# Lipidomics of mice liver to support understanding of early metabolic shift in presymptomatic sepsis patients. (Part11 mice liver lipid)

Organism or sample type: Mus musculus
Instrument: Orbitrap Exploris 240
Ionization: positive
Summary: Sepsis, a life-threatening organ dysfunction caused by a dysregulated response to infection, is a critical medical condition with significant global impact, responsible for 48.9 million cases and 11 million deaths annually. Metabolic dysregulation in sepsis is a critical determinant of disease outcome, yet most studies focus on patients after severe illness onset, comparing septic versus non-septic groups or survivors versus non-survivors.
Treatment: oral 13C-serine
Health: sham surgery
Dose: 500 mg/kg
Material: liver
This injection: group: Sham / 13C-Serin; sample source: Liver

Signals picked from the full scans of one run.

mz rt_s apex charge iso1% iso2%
979.850 990 1.4e5 - - -
955.773 990 5.2e5 1 61 -
992.865 990 1.5e5 1 72 -
831.684 991 1.7e5 1 67 -
994.878 991 1.5e5 1 51 -
810.754 991 6.4e5 1 47 17
815.710 991 3.5e5 1 61 -
836.769 991 2.1e5 1 63 -
866.818 992 4.3e5 1 56 18
957.787 992 3.2e5 1 65 -
1008.894 992 3.0e5 1 67 -
862.785 992 2.8e5 1 75 -
867.742 992 1.8e5 1 72 -
687.548 993 5.0e5 1 51 -
671.574 993 4.2e5 1 50 -
1320.158 993 2.4e5 1 98 50
666.618 993 2.1e5 1 48 -
841.726 993 1.5e5 1 52 -
369.352 993 1.5e5 - - -
888.801 993 6.8e5 1 60 -
944.863 993 4.6e5 - - -
893.757 993 4.5e5 1 64 23
914.815 993 4.2e5 1 64 -
1211.840 993 4.2e5 2 157 -
1211.340 993 1.5e5 - - -
909.730 994 2.5e5 1 62 26
919.773 994 2.4e5 1 70 -
971.883 994 1.8e5 - - -
935.745 994 1.4e5 - - -
936.748 994 1.3e5 1 55 -
1010.900 995 1.3e5 - - -
1248.850 999 2.5e5 2 188 -
855.741 1000 1.1e6 1 60 24
871.715 1000 4.5e5 1 75 33
892.833 1000 4.2e5 1 64 -
866.817 1000 3.7e5 1 52 -
845.699 1000 3.0e5 1 60 -
764.573 1000 1.9e5 - - -
801.588 1000 1.6e5 - - -
739.886 1000 1.4e5 - - -
824.770 1001 1.4e6 1 53 19
880.832 1001 9.5e5 1 47 16
829.725 1001 6.7e5 1 59 18
917.828 1001 2.3e5 - - -
278.893 1001 2.3e5 - - -
944.864 1001 1.4e6 1 71 25
984.895 1001 1.3e6 1 70 33
949.762 1001 6.6e5 1 72 36
834.827 1001 1.4e5 1 53 -
701.192 1001 1.3e5 - - -
933.789 1002 1.4e6 1 67 20
970.880 1002 4.6e5 1 72 -
957.866 1002 3.3e5 - - -
943.843 1002 1.6e5 - - -
740.553 1002 1.6e5 - - -
1086.825 1003 2.2e5 - - -
424.897 1003 1.4e5 - - -
1085.826 1003 1.4e5 - - -
1285.859 1005 2.1e5 2 181 -
843.742 1008 2.0e5 1 55 -
895.773 1009 1.3e5 1 75 -
890.814 1009 2.2e5 1 65 -
1322.870 1009 1.5e5 2 174 -
894.849 1010 3.7e5 1 62 19
838.786 1010 3.2e5 1 65 -
916.827 1010 2.2e5 - - -
946.879 1010 2.1e5 1 53 -
972.895 1010 1.7e5 1 62 -
864.801 1010 1.7e5 1 52 -
920.862 1010 1.7e5 1 45 -
860.808 1010 1.3e5 1 70 -
272.944 1011 1.3e5 - - -
675.678 1011 1.2e6 1 51 15
680.634 1011 7.6e5 1 52 11
1354.251 1011 5.3e5 1 96 50
696.607 1011 4.0e5 1 57 -
1337.264 1011 3.1e5 - - -
1332.320 1011 2.8e5 - - -
1331.233 1012 5.5e5 1 93 36
1326.279 1012 4.6e5 1 117 51
1026.995 1012 2.3e5 1 70 -
703.709 1012 1.6e5 - - -
668.634 1012 1.4e5 - - -
1359.878 1015 1.5e5 2 141 -
986.910 1016 3.3e5 1 69 37
904.832 1017 9.5e5 1 60 28
909.788 1017 5.8e5 1 60 26
930.848 1017 5.7e5 1 73 -
878.817 1017 5.7e5 1 65 -
960.895 1017 5.7e5 1 60 24
908.864 1017 4.4e5 1 63 19
934.878 1017 3.8e5 1 60 21
883.772 1017 3.8e5 1 66 18
935.804 1017 3.4e5 1 61 23
925.762 1017 3.2e5 1 60 32
946.880 1017 2.2e5 1 61 24
920.863 1017 1.5e5 1 65 -
852.801 1017 6.2e5 1 61 20
857.756 1017 4.3e5 1 50 19
899.746 1017 2.0e5 1 47 -
